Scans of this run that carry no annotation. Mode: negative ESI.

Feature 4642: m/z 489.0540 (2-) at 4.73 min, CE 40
strong (>30%): 221.6092 78.9579 111.0190 489.0595 221.5872 352.8534 134.0458 413.5228 836.2695 146.9377

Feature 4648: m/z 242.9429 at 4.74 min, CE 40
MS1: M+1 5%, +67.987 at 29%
strong (>30%): 174.9552 146.9601
medium (5-30%): 118.9647 219.7782 87.0074 219.8042 116.9267
weak (<5%): 122.8931 233.0760

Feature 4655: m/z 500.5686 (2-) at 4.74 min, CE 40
strong (>30%): 218.3150 218.3419 134.0460 78.9579 150.0407
medium (5-30%): 904.4579 217.0206 556.9939 131.8179 769.7715

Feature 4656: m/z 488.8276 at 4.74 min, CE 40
strong (>30%): 78.9576 224.8324 111.0183 158.9236 352.8539 75.0929 210.7507 150.0404 405.4897 255.9506

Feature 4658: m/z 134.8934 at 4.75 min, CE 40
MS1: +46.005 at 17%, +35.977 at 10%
strong (>30%): 134.8935
weak (<5%): 99.9248 66.0902 101.0033

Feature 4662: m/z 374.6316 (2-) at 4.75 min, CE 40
strong (>30%): 365.6266 221.6049 128.0341
medium (5-30%): 66.0170 301.6015 259.6102 182.8038 93.9466 318.3907 146.0453

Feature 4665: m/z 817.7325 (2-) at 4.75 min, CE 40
strong (>30%): 817.7340 767.7231 140.0104 768.2272 657.6971
medium (5-30%): 668.1829 182.0210 303.4522 242.0440 383.1190

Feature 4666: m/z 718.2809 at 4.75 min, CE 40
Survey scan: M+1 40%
strong (>30%): 128.0341 621.2467
medium (5-30%): 512.1189 621.1504 146.0456 636.0356 248.0159 560.8818 204.8651

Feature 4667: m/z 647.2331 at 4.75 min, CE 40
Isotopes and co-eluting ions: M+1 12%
strong (>30%): 128.0343 647.2355
medium (5-30%): 146.0444 224.8482 102.0550 428.1307 293.8533 275.0900 60.8983 264.2157

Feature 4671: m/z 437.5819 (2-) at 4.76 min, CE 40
strong (>30%): 217.6154 110.0351
medium (5-30%): 217.6418 78.9579 437.5840 134.0473 303.4544 349.4796 245.9080 211.0020

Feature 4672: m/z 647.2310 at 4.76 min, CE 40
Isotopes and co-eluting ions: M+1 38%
strong (>30%): 128.0343 647.2332
medium (5-30%): 224.8517 224.8299 146.0452 137.0810 392.7180 436.7237 52.0514

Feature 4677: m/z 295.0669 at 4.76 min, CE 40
strong (>30%): 219.9220 158.9777
medium (5-30%): 130.9831 282.8305 59.9807 164.9261 95.9994 288.0337

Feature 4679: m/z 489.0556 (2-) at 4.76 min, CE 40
strong (>30%): 220.2963 78.9579 134.0463 352.8531 111.0186
medium (5-30%): 201.1427 176.8220 125.6289 623.5424 150.0415

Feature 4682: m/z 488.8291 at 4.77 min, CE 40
strong (>30%): 221.7845 78.9581 352.8547 111.0193
medium (5-30%): 150.0413 445.8845 126.0000 190.9982 349.9634 110.1124

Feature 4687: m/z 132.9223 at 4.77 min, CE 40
strong (>30%): 115.9194
medium (5-30%): 132.9223 116.9196 107.0347
weak (<5%): 100.9320 75.0074 65.9434 101.9891 52.9722

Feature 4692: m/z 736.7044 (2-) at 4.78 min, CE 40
strong (>30%): 217.7714 686.6956 576.6691 736.7061 217.7444 140.0106 687.2002
medium (5-30%): 182.0219 383.1203 668.1797

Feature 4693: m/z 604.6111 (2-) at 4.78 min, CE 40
strong (>30%): 134.0461 604.6119 221.5970 111.0187 96.9680 211.0011
medium (5-30%): 576.1433 402.3636 453.7096 254.2802

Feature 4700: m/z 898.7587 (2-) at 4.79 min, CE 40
strong (>30%): 898.7584 848.7499 140.0107 849.2436 738.7214 217.9514 217.9239
medium (5-30%): 182.0216 242.0435 221.0655

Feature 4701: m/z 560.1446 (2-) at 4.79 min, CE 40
strong (>30%): 560.1445 78.9578 158.9242
medium (5-30%): 402.9928 111.0182 96.9685 272.9565 551.1357 717.2941 384.9846

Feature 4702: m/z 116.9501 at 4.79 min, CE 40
strong (>30%): 99.9246
medium (5-30%): 100.9247 116.9528
weak (<5%): 73.0283

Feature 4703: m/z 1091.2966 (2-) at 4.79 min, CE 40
strong (>30%): 1091.2954 1082.2954
medium (5-30%): 1082.7858 217.8806 242.0434 1041.2838 182.0216 1073.2831 1041.7869 217.9062

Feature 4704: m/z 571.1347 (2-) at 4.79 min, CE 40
strong (>30%): 571.1349
medium (5-30%): 134.0459 303.4496 150.0414 211.0007 111.0185 402.9953 158.9243 792.6562 554.2011

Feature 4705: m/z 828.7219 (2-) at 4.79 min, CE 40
strong (>30%): 718.6906 218.3429 828.7190 218.3153 768.7007
medium (5-30%): 719.1931 819.7238 182.0207 140.0108 497.3356

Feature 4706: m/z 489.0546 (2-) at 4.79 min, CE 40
strong (>30%): 78.9580 303.4596 111.0188 693.9070 489.0595 150.0411 949.9020 420.8367 641.5961 134.0456

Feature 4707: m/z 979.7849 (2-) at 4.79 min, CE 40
strong (>30%): 979.7824 929.7747 930.2701 140.0105
medium (5-30%): 819.7505 820.2523 182.0213 221.0656 242.0433 383.1186

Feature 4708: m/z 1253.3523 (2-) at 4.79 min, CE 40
strong (>30%): 1253.3485 1244.3436
medium (5-30%): 1244.8420 1235.3458 242.0430 182.0218 1203.3475 1235.8396 1245.3580 383.1203

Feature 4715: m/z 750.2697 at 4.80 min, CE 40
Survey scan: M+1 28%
strong (>30%): 128.0339 78.9576 146.0446 84.0439 309.9404 105.8706

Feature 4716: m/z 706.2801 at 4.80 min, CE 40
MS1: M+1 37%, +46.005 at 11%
strong (>30%): 128.0342 609.2562 146.0459
medium (5-30%): 431.1674 696.1730 69.0600 473.1042 535.2032 253.7213 648.9709

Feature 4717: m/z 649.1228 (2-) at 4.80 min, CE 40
strong (>30%): 134.0461 218.6829 566.5935
medium (5-30%): 150.0414 500.5663 567.0913 96.9684 211.0013 128.0342 1083.1229

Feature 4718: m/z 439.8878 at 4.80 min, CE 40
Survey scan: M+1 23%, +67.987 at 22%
strong (>30%): 111.0188 78.9577 235.9262 128.0344 134.0455 138.1754 75.8786 148.1458 91.9199
medium (5-30%): 121.0611

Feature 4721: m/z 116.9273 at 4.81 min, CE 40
strong (>30%): 116.9277
medium (5-30%): 99.9246
weak (<5%): 100.9248 73.0283

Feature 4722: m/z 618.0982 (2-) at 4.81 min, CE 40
strong (>30%): 111.0187 218.6975 535.5679 211.0000 536.0692
medium (5-30%): 96.9681 134.0454 192.9897 819.3018 380.1288

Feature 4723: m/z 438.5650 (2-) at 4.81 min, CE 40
strong (>30%): 111.0187 134.0461 78.9578
medium (5-30%): 210.9997 96.9682 438.5697 303.4510 110.0346
weak (<5%): 323.0298 192.9901

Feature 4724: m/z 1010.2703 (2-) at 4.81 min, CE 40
strong (>30%): 1010.2689 140.0105 1001.2649
medium (5-30%): 960.2615 1001.7684 182.0216 242.0424 960.7633 992.2724
weak (<5%): 383.1184

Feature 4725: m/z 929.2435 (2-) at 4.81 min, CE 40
strong (>30%): 929.2438 140.0106
medium (5-30%): 920.2360 879.2354 242.0431 182.0215 920.7350 879.7343 911.2409
weak (<5%): 869.2517

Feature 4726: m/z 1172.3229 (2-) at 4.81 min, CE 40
strong (>30%): 1172.3254 1163.3188
medium (5-30%): 1163.8126 242.0430 182.0212 1122.3123 1154.3182 1122.7980 962.2708 1164.3157

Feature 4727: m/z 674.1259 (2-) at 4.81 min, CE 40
strong (>30%): 134.0460 674.1273 111.0186 616.5955 211.0006 616.0974
medium (5-30%): 96.9682 220.1590 617.0972 192.9892

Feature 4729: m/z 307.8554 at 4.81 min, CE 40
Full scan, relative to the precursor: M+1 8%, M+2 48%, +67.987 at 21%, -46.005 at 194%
strong (>30%): 243.8800 87.0076 261.8894 183.9118 239.9035 181.8950

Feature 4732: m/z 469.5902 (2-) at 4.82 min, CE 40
strong (>30%): 134.0460 78.9578
medium (5-30%): 221.2464 469.5936 150.0412 803.2380 555.4899 462.8994 111.0187 392.5226

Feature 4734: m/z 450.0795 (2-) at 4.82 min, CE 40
strong (>30%): 134.0460 111.0187
medium (5-30%): 78.9579 450.0809 218.5217 211.0011 96.9682
weak (<5%): 346.0555 328.0455 135.0492

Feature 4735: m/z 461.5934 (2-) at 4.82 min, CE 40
strong (>30%): 134.0460
medium (5-30%): 78.9578 461.5942 218.5473 96.9684
weak (<5%): 211.0004 107.0351 595.1428 346.0560 789.1450

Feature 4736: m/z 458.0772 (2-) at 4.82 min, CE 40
strong (>30%): 111.0187 134.0459 78.9577
medium (5-30%): 458.0764 217.8067 217.7795 211.0004 150.0410 96.9687 611.1363

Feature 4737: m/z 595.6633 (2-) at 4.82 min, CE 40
strong (>30%): 595.6630 158.9242
medium (5-30%): 402.9955 134.0458 218.3519 111.0186 96.9683 272.9565 788.3367 384.9827

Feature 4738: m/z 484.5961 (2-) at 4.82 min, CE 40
strong (>30%): 134.0460 484.5964 78.9578 164.0564
medium (5-30%): 150.0413 211.0002 221.5756 96.9683 133.0145 336.0446

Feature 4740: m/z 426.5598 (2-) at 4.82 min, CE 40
strong (>30%): 111.0187 217.6805
medium (5-30%): 78.9577 211.0005 96.9683 329.4268 217.7063 341.0080 303.4474 197.2433

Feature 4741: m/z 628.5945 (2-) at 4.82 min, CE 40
strong (>30%): 134.0460 628.5929 186.0334 111.0185 96.9683 211.0009
medium (5-30%): 154.0612 535.0768 158.9244 224.8529

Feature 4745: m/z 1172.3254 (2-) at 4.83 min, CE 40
strong (>30%): 1172.3267 1163.3190
medium (5-30%): 1163.8098 182.0213 1122.3221 1154.3256 242.0431 1122.8125 962.2702 1112.3353

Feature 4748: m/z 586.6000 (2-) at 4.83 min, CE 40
strong (>30%): 564.6065 303.4331 150.0413 696.5231 820.7561 539.0123 366.3132 183.9962 159.1025 257.5440

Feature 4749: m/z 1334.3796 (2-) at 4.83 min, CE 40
strong (>30%): 1334.3719 1325.3668 217.9876
medium (5-30%): 1325.8699 1316.3566 1284.3781 242.0435 1316.8574 1124.3417 1124.8361

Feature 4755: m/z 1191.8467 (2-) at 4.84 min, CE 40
strong (>30%): 1191.8488 1141.8397 1142.3311
medium (5-30%): 1091.8303 1182.8424 1092.3270 1183.3333 383.1194 1132.8331 221.0660

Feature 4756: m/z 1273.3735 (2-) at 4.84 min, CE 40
strong (>30%): 1273.3768 1222.8660 1223.3694
medium (5-30%): 1263.8662 1223.8527 1264.3693 1172.8608 1173.3533 383.1187 1213.8579

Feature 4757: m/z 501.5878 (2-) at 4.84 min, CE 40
strong (>30%): 134.0462 111.0187 501.5877 78.9577 261.0732 217.0840 110.0345 96.9687 217.0474 211.0006

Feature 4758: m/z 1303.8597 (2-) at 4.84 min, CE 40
strong (>30%): 1303.8586 1294.3512 1294.8536 242.0430 1295.3551
medium (5-30%): 1285.3467 1285.8501 182.0215 1253.3517 217.6200

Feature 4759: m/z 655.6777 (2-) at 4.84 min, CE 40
strong (>30%): 495.6402 655.6755 140.0110 605.6639 99.0072 474.6345 303.4508
medium (5-30%): 242.0440 668.1798 182.0220

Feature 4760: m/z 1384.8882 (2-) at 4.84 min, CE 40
strong (>30%): 1384.8853 1375.8821 1375.3802 1376.3802
medium (5-30%): 1366.8750 1366.3733 242.0428 1334.8723 1367.3813 1334.3707

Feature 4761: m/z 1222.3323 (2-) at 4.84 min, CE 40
strong (>30%): 1222.3311 1213.3289 1213.8192
medium (5-30%): 242.0427 1204.3229 1172.3245 182.0215 1204.8140 1172.8124 1214.3057

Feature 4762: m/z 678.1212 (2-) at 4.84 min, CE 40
strong (>30%): 134.0460 261.0741 678.1158
medium (5-30%): 217.0839 111.0185 217.0470 96.9681 210.9997 748.1044 1095.1682

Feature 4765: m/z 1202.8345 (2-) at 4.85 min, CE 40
strong (>30%): 1202.8339 1152.8292 1193.8206 1153.3256 1042.7921 1092.8021 1184.8066
medium (5-30%): 1194.3154 1143.8275 182.0209

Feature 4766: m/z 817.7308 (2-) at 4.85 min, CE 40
strong (>30%): 767.7229 817.7310 657.6927 140.0106 768.2211
medium (5-30%): 218.1567 242.0430 182.0210 668.1783 383.1196

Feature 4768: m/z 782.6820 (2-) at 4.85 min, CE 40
strong (>30%): 782.6778 672.6530 732.6799 722.6627 622.6482 723.6716 673.1572 922.1954
medium (5-30%): 171.9457 651.6469

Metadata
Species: Edwardsiella tarda
Mass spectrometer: Agilent 6470A
Sample: material: Bacterial cells; time: 5 h; treatment: exogenous L-arginine; medium: M9 minimal medium; strain: ATCC 15947; sample source: Wild-type
Dataset: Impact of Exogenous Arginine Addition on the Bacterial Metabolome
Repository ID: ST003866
